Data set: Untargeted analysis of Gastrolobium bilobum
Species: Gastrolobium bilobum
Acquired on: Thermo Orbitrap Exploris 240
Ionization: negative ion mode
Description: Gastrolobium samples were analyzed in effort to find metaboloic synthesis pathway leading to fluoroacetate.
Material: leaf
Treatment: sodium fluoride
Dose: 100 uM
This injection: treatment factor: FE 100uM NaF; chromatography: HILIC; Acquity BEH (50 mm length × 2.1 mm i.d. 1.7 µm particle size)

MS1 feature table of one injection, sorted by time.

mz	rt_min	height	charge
99.0088	0.67	5.9e4	-
341.0303	0.68	5.5e4	-
173.9262	0.68	3.3e5	-
223.0462	0.68	1.1e5	-
240.0361	0.68	5.3e5	1
291.0334	0.68	2.0e5	1
197.9632	0.68	1.7e5	-
215.0142	0.68	6.6e4	-
232.1191	0.68	8.4e4	-
295.1147	0.69	8.3e4	-
342.8775	0.69	5.3e4	-
223.0572	0.69	4.0e5	1
206.0670	0.70	5.3e5	1
274.0545	0.70	6.3e4	-
213.8794	0.70	1.1e5	-
196.0382	0.70	1.0e5	-
335.8911	0.70	5.3e4	-
296.1000	0.70	1.1e5	-
281.0626	0.71	1.3e5	-
263.0020	0.71	5.6e4	-
194.9058	0.71	1.3e5	-
296.0626	0.71	6.0e4	-
128.9596	0.71	1.8e5	-
212.0048	0.72	7.0e4	-
323.1350	0.72	1.2e5	-
180.8997	0.72	1.2e5	-
170.8709	0.72	6.4e4	-
146.9386	0.72	4.0e5	-
175.0612	0.72	3.6e5	-
401.1089	0.72	6.1e4	-
449.1858	0.73	1.9e5	-
250.0569	0.73	7.9e4	-
314.0130	0.73	7.2e4	-
418.0992	0.73	5.0e5	-
132.8679	0.73	1.4e5	-
188.0645	0.73	8.3e4	-
171.8315	0.73	6.5e4	-
162.8391	0.73	2.6e5	-
209.0432	0.73	1.1e5	-
389.1353	0.73	7.4e4	-
421.1636	0.74	1.9e5	-
167.8367	0.74	1.2e5	-
499.1799	0.74	9.8e4	1
423.1609	0.74	6.1e4	-
286.0181	0.74	5.4e4	-
169.8340	0.74	1.4e5	-
244.0044	0.74	1.3e5	-
225.0171	0.74	5.3e4	-
355.1035	0.74	3.8e5	-
419.1027	0.74	1.3e5	-
391.0803	0.74	1.1e5	-
286.9864	0.74	9.5e4	-
177.9031	0.74	5.9e4	-
68.9958	0.74	7.9e4	-
181.0718	0.75	1.1e5	-
180.9731	0.75	6.3e4	-
246.0595	0.75	5.7e4	-
134.0472	0.75	3.5e5	-
160.8420	0.75	2.2e5	-
356.1070	0.75	9.4e4	-
93.0079	0.75	4.1e5	-
173.0455	0.76	9.3e4	-
135.0506	0.76	2.2e5	-
253.0678	0.76	6.7e4	-
229.9010	0.76	8.0e4	-
199.8050	0.76	5.4e4	-
164.8361	0.76	8.3e4	-
349.8671	0.76	6.3e4	-
275.0707	0.76	5.6e4	-
512.2040	0.77	6.3e4	-
300.1089	0.77	8.9e4	-
326.9034	0.77	6.1e4	-
227.0545	0.77	5.7e4	-
258.9159	0.77	1.5e5	-
118.9242	0.77	6.1e4	-
296.1364	0.77	9.7e4	-
188.9332	0.77	8.4e4	-
136.8917	0.78	7.0e4	-
115.0401	0.78	9.0e4	-
134.8946	0.78	1.6e5	-
88.0040	0.78	6.1e4	-
323.0621	0.78	5.4e4	-
230.9601	0.79	1.0e5	-
327.0874	0.79	5.4e4	-
216.0125	0.79	8.1e4	-
298.0370	0.79	5.3e5	-
231.9451	0.80	1.4e5	-
132.0384	0.80	5.3e4	-
279.9780	0.80	6.4e4	-
233.9434	0.80	1.0e5	-
250.0469	0.80	2.6e5	-
252.0538	0.80	1.2e5	-
136.0539	0.81	5.7e5	-
201.0563	0.81	2.5e5	-
357.0981	0.81	1.3e5	-
235.9790	0.81	7.6e4	-
301.0470	0.81	5.1e4	-
249.0435	0.81	5.1e5	-
153.8686	0.81	5.3e4	-
227.0594	0.81	5.1e4	-
300.0437	0.81	7.9e4	-
337.0697	0.81	1.3e5	-
102.9568	0.82	5.5e4	-
348.1022	0.82	8.2e4	-
365.0919	0.82	7.3e4	-
339.0667	0.82	5.6e4	-
93.0078	0.83	4.0e5	-
129.0193	0.83	2.5e5	-
388.0885	0.83	5.2e4	-
435.2237	0.84	9.4e4	-
66.0098	0.84	8.8e4	-
93.0078	0.84	3.9e5	-
198.0402	0.84	1.1e5	-
285.0980	0.84	1.2e5	-
233.9361	0.85	9.4e4	-
113.9890	0.85	7.1e4	-
345.1191	0.85	7.9e4	-
262.9754	0.85	1.0e5	-
173.0243	0.85	7.2e4	-
68.0016	0.85	1.2e5	-
170.0239	0.86	6.1e5	-
233.9725	0.86	5.3e5	-
138.0606	0.86	3.5e5	-
126.9051	0.86	5.1e4	-
172.0209	0.86	2.1e5	-
299.0405	0.86	1.4e5	-
287.1500	0.86	7.2e4	-
348.0931	0.86	6.7e4	-
137.0573	0.86	4.5e5	-
180.0527	0.86	1.6e5	-
200.0529	0.86	3.0e5	-
251.0502	0.86	1.6e5	-
199.0496	0.87	5.1e5	-
171.0271	0.87	1.7e5	-
234.9758	0.87	1.2e5	-
172.0305	0.87	9.4e4	-
173.0339	0.87	6.5e4	-
498.0243	0.87	6.4e4	-
320.9807	0.87	5.3e4	-
318.9395	0.87	7.4e4	-
100.0040	0.88	3.1e5	-
235.0583	0.88	1.5e5	-
79.0176	0.88	5.3e4	-
231.0773	0.88	3.4e5	-
190.0439	0.88	8.6e4	-
236.0619	0.88	5.1e4	-
381.0675	0.89	9.0e4	-
100.0040	0.89	3.8e5	-
157.0143	0.89	1.9e5	-
129.0193	0.89	4.5e5	-
227.0609	0.89	5.4e4	-
99.0087	0.90	4.3e5	-
299.0772	0.90	7.0e4	-
274.0188	0.90	5.7e4	-
72.9931	0.90	1.7e5	-
235.0208	0.91	7.9e4	-
120.0315	0.91	1.5e5	-
240.0361	0.91	4.5e5	-
291.0335	0.91	1.3e5	-
215.0143	0.91	8.7e4	-
223.0459	0.91	1.9e5	-
194.0458	0.91	1.1e5	-
232.0809	0.91	7.9e4	-
99.0087	0.92	5.0e5	-
177.0405	0.92	3.0e5	-
213.0171	0.92	2.9e5	-
150.0560	0.92	2.0e5	-
127.9244	0.92	6.2e4	-
190.8424	0.92	6.1e4	-
337.0685	0.92	1.2e5	-
68.0016	0.92	9.3e4	-
364.0887	0.92	3.9e5	1
450.1979	0.92	2.7e5	-
157.0506	0.92	1.4e5	-
172.0252	0.92	9.8e4	-
452.2138	0.93	7.7e4	-
339.0666	0.93	5.2e4	-
135.0506	0.93	1.3e5	-
434.2114	0.93	5.8e4	-
347.0984	0.94	5.7e5	1
68.0016	0.94	1.0e5	-
451.2016	0.94	5.4e4	-
415.0858	0.94	5.1e4	-
433.2080	0.94	2.7e5	-
102.9488	0.94	8.0e4	-
423.1791	0.94	6.9e4	-
449.2029	0.94	5.7e4	-
80.0016	0.94	5.2e4	-
111.0087	0.94	5.1e5	-
336.9990	0.94	6.6e4	-
253.0313	0.95	1.4e5	-
191.0561	0.95	8.5e4	-
273.9423	0.95	7.5e4	-
226.0125	0.95	7.9e4	-
75.0088	0.95	7.2e4	-
173.0819	0.95	1.7e5	-
349.0777	0.95	1.3e5	-
293.0345	0.95	6.8e4	-
387.0763	0.95	6.5e4	-
136.8630	0.96	5.9e4	-
